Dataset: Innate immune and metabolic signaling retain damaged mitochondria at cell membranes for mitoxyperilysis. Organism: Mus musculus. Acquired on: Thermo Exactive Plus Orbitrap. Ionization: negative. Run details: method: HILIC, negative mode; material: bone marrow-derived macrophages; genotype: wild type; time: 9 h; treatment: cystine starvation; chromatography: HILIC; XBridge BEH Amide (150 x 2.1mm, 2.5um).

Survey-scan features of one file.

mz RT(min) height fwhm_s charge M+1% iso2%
124.0016 16.79 2.7e5 23 - - -
456.2975 16.79 5.9e4 14 - - -
64.8076 16.79 5.4e4 83 - - -
253.0862 16.83 7.4e5 9 - - -
141.0346 16.83 5.0e5 37 - - -
447.9855 16.83 3.8e5 16 - - -
839.0504 16.83 3.7e5 23 - - -
255.0959 16.83 3.1e5 9 - - -
87.0084 16.83 3.0e5 12 - - -
483.0447 16.83 2.8e5 39 - - -
868.0271 16.83 2.7e5 14 - - -
880.5532 16.83 2.4e5 11 - - -
387.1084 16.83 1.9e5 18 - - -
647.0521 16.83 1.7e5 34 - - -
98.0247 16.83 9.5e4 41 - - -
121.7288 16.83 7.5e4 37 - - -
554.1087 16.87 9.9e5 11 - - -
636.1125 16.87 8.9e5 11 - - -
472.1044 16.87 8.6e5 11 - - -
538.0501 16.87 6.6e5 11 - - -
415.0212 16.87 4.5e5 11 - - -
119.0349 16.87 4.5e5 11 - - -
173.0932 16.87 4.2e5 11 - - -
702.0598 16.87 4.2e5 14 - - -
220.0826 16.87 3.9e5 11 - - -
333.0177 16.87 3.7e5 9 - - -
100.0404 16.87 2.9e5 11 - - -
743.0356 16.87 2.5e5 9 - - -
882.0563 16.87 2.5e5 16 - - -
251.0148 16.87 2.2e5 14 - - -
579.0278 16.87 2.2e5 9 - - -
101.0244 16.87 2.2e5 11 - - -
210.0385 16.87 2.0e5 9 - - -
784.0331 16.87 1.6e5 18 - - -
290.0880 16.87 8.7e4 12 - - -
839.5526 16.87 7.6e4 9 - - -
456.0476 16.91 5.5e5 11 - - -
374.0448 16.91 5.3e5 11 - - -
718.1159 16.91 5.0e5 16 - - -
620.0551 16.91 4.5e5 11 - - -
